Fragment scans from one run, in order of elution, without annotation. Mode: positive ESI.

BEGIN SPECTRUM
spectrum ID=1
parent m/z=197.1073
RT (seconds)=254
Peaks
70.0263 / 43 | 72.0432 / 23 | 98.0257 / 32 | 99.0284 / 4 | 100.0424 / 8 | 110.0285 / 4 | 112.9590 / 4 | 124.0823 / 43 | 124.9904 / 10 | 125.0429 / 4 |
125.0871 / 5 | 126.0498 / 5 | 130.9737 / 6 | 137.0430 / 5 | 141.1133 / 7 | 152.0810 / 6 | 153.0386 / 19 | 154.0481 / 100 | 155.0550 / 9 | 169.1103 / 29 |
170.1150 / 4 | 197.1089 / 33
END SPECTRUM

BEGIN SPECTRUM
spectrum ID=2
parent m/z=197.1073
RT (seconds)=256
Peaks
70.0260 / 39 | 72.0420 / 25 | 83.9951 / 4 | 98.0264 / 65 | 100.0420 / 9 | 109.0429 / 4 | 111.9960 / 7 | 112.9592 / 6 | 124.0822 / 37 | 130.9706 / 6 |
132.9303 / 6 | 134.0676 / 5 | 137.0439 / 6 | 141.1109 / 13 | 151.0999 / 4 | 153.0399 / 24 | 154.0473 / 100 | 155.0541 / 7 | 169.1091 / 28 | 180.0768 / 9 |
195.0900 / 6 | 197.1058 / 43
END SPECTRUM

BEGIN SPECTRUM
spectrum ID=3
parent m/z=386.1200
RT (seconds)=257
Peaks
106.0322 / 7 | 108.0133 / 6 | 130.9725 / 10 | 148.9868 / 7 | 155.9837 / 4 | 157.0231 / 10 | 166.9971 / 4 | 191.0060 / 4 | 202.0774 / 5 | 204.9530 / 3 |
214.0683 / 4 | 215.0737 / 15 | 223.0288 / 4 | 229.0898 / 100 | 230.0968 / 48 | 231.1053 / 34 | 232.1083 / 4 | 245.0870 / 3 | 293.0576 / 4 | 305.1133 / 6 |
320.1385 / 5 | 386.1208 / 34
END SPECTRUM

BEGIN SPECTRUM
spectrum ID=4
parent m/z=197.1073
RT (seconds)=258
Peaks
70.0266 / 50 | 70.9179 / 4 | 72.0426 / 22 | 82.9464 / 4 | 92.9843 / 5 | 98.0260 / 58 | 99.0282 / 5 | 100.0420 / 14 | 124.0823 / 46 | 124.9882 / 6 |
127.0554 / 6 | 134.9682 / 4 | 137.0415 / 6 | 141.1090 / 5 | 150.9426 / 7 | 153.0389 / 21 | 154.0477 / 100 | 155.0509 / 8 | 169.1103 / 30 | 180.0779 / 7 |
195.0935 / 5 | 197.1073 / 35
END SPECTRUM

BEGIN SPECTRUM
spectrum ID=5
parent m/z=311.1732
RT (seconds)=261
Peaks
130.9734 / 14 | 131.0560 / 5 | 148.9842 / 14 | 149.0695 / 8 | 153.0278 / 26 | 155.9852 / 5 | 156.0518 / 6 | 163.0863 / 6 | 166.9979 / 7 | 181.0294 / 6 |
181.1005 / 12 | 191.0850 / 10 | 209.0978 / 100 | 210.1003 / 10 | 219.0861 / 5 | 237.0954 / 23 | 238.0681 / 5 | 284.0754 / 6
END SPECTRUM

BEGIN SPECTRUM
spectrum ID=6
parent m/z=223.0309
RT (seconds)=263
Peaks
98.9426 / 39 | 105.0358 / 31 | 130.9729 / 100 | 133.0370 / 56 | 148.9873 / 73 | 150.9934 / 17 | 161.0703 / 25 | 169.0111 / 15 | 184.0893 / 93 | 190.9796 / 17 |
207.0129 / 30 | 208.9878 / 24 | 212.0874 / 86 | 213.0881 / 17
END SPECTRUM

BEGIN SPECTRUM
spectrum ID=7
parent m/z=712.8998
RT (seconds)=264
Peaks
86.0601 / 21 | 116.0389 / 9 | 129.0725 / 20 | 150.9799 / 8 | 176.0132 / 16 | 201.1025 / 27 | 229.1022 / 12 | 231.0624 / 44 | 232.0630 / 12 | 247.0595 / 8 |
284.1510 / 10 | 286.1209 / 10 | 300.1460 / 9 | 302.1018 / 16 | 336.1087 / 25 | 398.0829 / 53 | 399.0882 / 11 | 416.0952 / 100 | 417.1015 / 18 | 417.1338 / 26 |
433.1334 / 8 | 711.2292 / 8
END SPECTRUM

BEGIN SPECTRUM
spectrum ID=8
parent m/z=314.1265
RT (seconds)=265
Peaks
184.0898 / 8 | 185.0931 / 1 | 212.0874 / 17 | 213.0909 / 2 | 240.0850 / 1 | 268.0823 / 100 | 268.2984 / 1 | 269.0852 / 21 | 270.0882 / 3 | 286.0937 / 7
END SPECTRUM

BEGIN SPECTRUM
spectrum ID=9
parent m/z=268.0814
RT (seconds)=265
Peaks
156.0555 / 3 | 168.0565 / 1 | 184.0897 / 73 | 185.0932 / 8 | 196.0906 / 2 | 212.0873 / 56 | 213.0907 / 6 | 240.0845 / 2 | 268.0817 / 100
END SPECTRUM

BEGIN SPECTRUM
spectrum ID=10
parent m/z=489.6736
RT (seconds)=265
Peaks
268.0820 / 11 | 269.0859 / 2 | 305.0692 / 2 | 314.0744 / 11 | 315.0780 / 1 | 319.0852 / 8 | 328.0909 / 31 | 329.0934 / 3 | 333.1017 / 36 | 333.2932 / 1 |
334.1029 / 4 | 342.1070 / 100 | 343.1096 / 12 | 344.1046 / 2 | 388.0995 / 3 | 489.6737 / 14
END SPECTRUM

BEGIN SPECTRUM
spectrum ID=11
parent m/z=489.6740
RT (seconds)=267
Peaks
268.0818 / 11 | 269.0847 / 2 | 305.0697 / 2 | 314.0740 / 13 | 315.0781 / 1 | 316.0722 / 1 | 319.0860 / 9 | 328.0907 / 34 | 329.0942 / 4 | 333.1018 / 32 |
333.2923 / 1 | 334.1026 / 4 | 342.1068 / 100 | 343.1097 / 11 | 344.1045 / 2 | 388.0989 / 3 | 489.6736 / 11
END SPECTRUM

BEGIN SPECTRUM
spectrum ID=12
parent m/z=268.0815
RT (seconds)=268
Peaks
130.9725 / 1 | 156.0557 / 3 | 168.0562 / 1 | 184.0896 / 71 | 185.0931 / 9 | 186.0980 / 1 | 196.0910 / 3 | 212.0871 / 55 | 213.0901 / 6 | 214.0936 / 1 |
240.0844 / 2 | 268.0814 / 100
END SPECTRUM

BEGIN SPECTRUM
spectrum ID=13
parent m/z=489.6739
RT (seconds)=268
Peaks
268.0821 / 10 | 269.0854 / 2 | 305.0684 / 2 | 314.0743 / 11 | 315.0778 / 1 | 316.0734 / 1 | 319.0856 / 7 | 328.0904 / 30 | 329.0932 / 3 | 333.1015 / 33 |
334.1020 / 4 | 342.1066 / 100 | 343.1096 / 12 | 344.1042 / 2 | 388.0994 / 3 | 489.6733 / 14
END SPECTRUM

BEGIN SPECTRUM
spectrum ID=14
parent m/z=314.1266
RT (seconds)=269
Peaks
184.0897 / 7 | 185.0931 / 1 | 212.0874 / 15 | 213.0909 / 2 | 240.0845 / 1 | 268.0819 / 100 | 269.0851 / 16 | 270.0879 / 2 | 286.0936 / 6
END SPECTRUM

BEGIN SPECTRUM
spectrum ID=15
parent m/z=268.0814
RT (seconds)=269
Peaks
130.9723 / 1 | 148.9854 / 1 | 156.0557 / 3 | 168.0564 / 1 | 183.0810 / 1 | 184.0896 / 82 | 185.0927 / 9 | 196.0907 / 3 | 212.0872 / 59 | 213.0906 / 6 |
240.0847 / 2 | 268.0816 / 100
END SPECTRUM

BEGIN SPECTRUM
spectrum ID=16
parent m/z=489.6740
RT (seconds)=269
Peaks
268.0816 / 11 | 269.0848 / 2 | 305.0696 / 2 | 314.0739 / 13 | 315.0778 / 1 | 319.0854 / 8 | 328.0904 / 34 | 329.0932 / 4 | 333.1016 / 30 | 334.1021 / 3 |
342.1067 / 100 | 343.1096 / 11 | 344.1041 / 2 | 354.1183 / 1 | 388.0991 / 3 | 489.6733 / 10
END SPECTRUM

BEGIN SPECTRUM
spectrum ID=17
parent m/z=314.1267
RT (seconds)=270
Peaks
184.0894 / 6 | 212.0873 / 13 | 213.0902 / 2 | 240.0843 / 1 | 268.0815 / 100 | 269.0849 / 14 | 270.0877 / 2 | 286.0934 / 6
END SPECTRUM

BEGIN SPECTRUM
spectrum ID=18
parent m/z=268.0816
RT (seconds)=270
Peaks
112.9606 / 1 | 130.9732 / 4 | 148.9854 / 3 | 156.0549 / 2 | 166.9976 / 1 | 168.0570 / 1 | 182.0746 / 1 | 184.0896 / 73 | 185.0926 / 6 | 186.0983 / 1 |
196.0925 / 3 | 212.0874 / 54 | 213.0913 / 5 | 240.0847 / 2 | 268.0815 / 100
END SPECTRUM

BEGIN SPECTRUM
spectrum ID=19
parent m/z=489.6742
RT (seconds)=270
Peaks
110.0382 / 2 | 130.9723 / 2 | 148.9872 / 2 | 150.9817 / 3 | 268.0811 / 17 | 269.0843 / 3 | 305.0806 / 2 | 314.0782 / 11 | 315.0775 / 3 | 319.0812 / 7 |
328.0909 / 33 | 329.0981 / 3 | 333.1023 / 26 | 333.3399 / 3 | 334.0848 / 3 | 342.1060 / 100 | 343.1085 / 9 | 360.0616 / 2 | 398.0824 / 13 | 416.0919 / 25 |
417.0969 / 5 | 489.6706 / 4
END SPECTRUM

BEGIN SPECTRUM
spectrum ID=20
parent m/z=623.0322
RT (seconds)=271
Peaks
125.9624 / 4 | 269.9211 / 4 | 287.9332 / 4 | 289.9295 / 8 | 290.9133 / 5 | 329.9463 / 4 | 331.9426 / 11 | 333.9388 / 5 | 351.9507 / 9 | 373.9562 / 5 |
393.9637 / 24 | 395.9591 / 4 | 413.9699 / 16 | 415.9653 / 13 | 455.9822 / 21 | 457.9781 / 6 | 475.9890 / 22 | 477.9854 / 39 | 540.0035 / 100 | 541.0062 / 11 |
558.0135 / 30 | 623.0316 / 90
END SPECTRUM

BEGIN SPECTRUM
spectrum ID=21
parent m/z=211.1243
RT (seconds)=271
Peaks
70.0264 / 52 | 86.0607 / 35 | 92.9848 / 14 | 96.0468 / 6 | 98.0260 / 71 | 110.0282 / 10 | 112.9597 / 7 | 114.0600 / 39 | 122.9943 / 10 | 125.0438 / 9 |
126.0482 / 8 | 127.0594 / 7 | 130.9721 / 9 | 138.0992 / 71 | 150.0364 / 7 | 153.0406 / 25 | 154.0482 / 100 | 155.1263 / 12 | 166.0994 / 8 | 183.1261 / 32 |
194.0946 / 10 | 211.1238 / 80
END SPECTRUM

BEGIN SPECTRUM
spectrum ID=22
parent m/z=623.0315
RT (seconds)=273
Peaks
269.9220 / 5 | 287.9340 / 5 | 289.9300 / 9 | 290.9131 / 5 | 291.9264 / 4 | 331.9431 / 12 | 333.9398 / 5 | 351.9498 / 10 | 353.9457 / 4 | 373.9568 / 5 |
393.9630 / 26 | 395.9582 / 5 | 413.9694 / 16 | 415.9648 / 14 | 455.9834 / 23 | 457.9799 / 8 | 475.9900 / 23 | 477.9855 / 41 | 540.0036 / 100 | 541.0051 / 10 |
558.0155 / 37 | 623.0317 / 92
END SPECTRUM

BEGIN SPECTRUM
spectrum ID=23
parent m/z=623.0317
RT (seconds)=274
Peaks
269.9225 / 5 | 289.9299 / 8 | 290.9141 / 4 | 291.9250 / 5 | 331.9427 / 13 | 333.9373 / 4 | 351.9509 / 10 | 353.9456 / 4 | 373.9567 / 5 | 393.9634 / 24 |
395.9570 / 4 | 413.9698 / 15 | 415.9652 / 15 | 455.9823 / 19 | 457.9772 / 7 | 475.9893 / 24 | 477.9842 / 37 | 478.9837 / 4 | 540.0037 / 100 | 541.0072 / 11 |
558.0145 / 33 | 623.0315 / 84
END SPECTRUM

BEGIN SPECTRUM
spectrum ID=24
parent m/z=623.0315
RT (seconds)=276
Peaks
125.9620 / 4 | 269.9217 / 5 | 287.9332 / 5 | 289.9297 / 8 | 290.9147 / 5 | 291.9252 / 6 | 331.9428 / 13 | 333.9390 / 5 | 351.9503 / 9 | 353.9460 / 5 |
373.9559 / 5 | 393.9631 / 25 | 413.9693 / 16 | 415.9658 / 14 | 455.9825 / 22 | 457.9777 / 7 | 475.9893 / 21 | 477.9851 / 39 | 540.0036 / 100 | 541.0068 / 10 |
558.0157 / 33 | 623.0312 / 92
END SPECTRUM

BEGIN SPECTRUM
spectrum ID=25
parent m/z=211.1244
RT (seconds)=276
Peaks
70.0269 / 57 | 72.0079 / 6 | 86.0607 / 31 | 92.9869 / 6 | 96.0475 / 8 | 98.0258 / 75 | 110.0270 / 7 | 111.9972 / 8 | 114.0604 / 30 | 127.0583 / 7 |
130.9728 / 7 | 134.9936 / 8 | 138.1003 / 57 | 153.0408 / 13 | 154.0481 / 100 | 155.0535 / 5 | 155.1284 / 9 | 167.0004 / 5 | 183.1258 / 41 | 194.0945 / 7 |
209.1053 / 6 | 211.1244 / 62
END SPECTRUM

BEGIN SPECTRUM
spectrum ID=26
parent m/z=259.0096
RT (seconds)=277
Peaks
98.9421 / 22 | 100.9556 / 6 | 112.9596 / 14 | 116.9541 / 6 | 130.9727 / 100 | 148.9859 / 93 | 158.9716 / 5 | 166.9561 / 12 | 166.9984 / 46 | 184.9674 / 16 |
197.1089 / 9
END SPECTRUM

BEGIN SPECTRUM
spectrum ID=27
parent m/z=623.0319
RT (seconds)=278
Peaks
269.9231 / 4 | 287.9331 / 5 | 289.9292 / 8 | 290.9134 / 5 | 311.9359 / 5 | 331.9421 / 15 | 333.9383 / 4 | 351.9494 / 10 | 353.9466 / 5 | 373.9559 / 5 |
393.9622 / 25 | 395.9590 / 5 | 413.9702 / 17 | 415.9652 / 15 | 455.9831 / 21 | 457.9780 / 8 | 475.9893 / 24 | 477.9858 / 40 | 540.0037 / 100 | 541.0079 / 10 |
558.0141 / 33 | 623.0317 / 92
END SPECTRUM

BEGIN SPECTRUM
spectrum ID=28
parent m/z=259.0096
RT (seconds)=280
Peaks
98.9411 / 12 | 100.9565 / 4 | 112.9606 / 11 | 118.9757 / 4 | 120.0518 / 5 | 130.9724 / 97 | 148.9855 / 100 | 166.9541 / 9 | 166.9979 / 24 | 197.1095 / 5
END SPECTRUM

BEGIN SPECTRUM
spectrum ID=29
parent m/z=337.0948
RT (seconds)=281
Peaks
73.0108 / 26 | 130.9726 / 100 | 148.9834 / 53 | 185.9435 / 23 | 303.1080 / 22 | 308.0778 / 61
END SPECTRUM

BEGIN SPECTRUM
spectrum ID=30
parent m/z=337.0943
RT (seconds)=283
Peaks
130.9742 / 71 | 148.9858 / 80 | 289.0325 / 26 | 308.0769 / 100 | 309.0739 / 26
END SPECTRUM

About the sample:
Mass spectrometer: impact HD
Run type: pooled QC
Study: Human Skin Microbiome Isolates
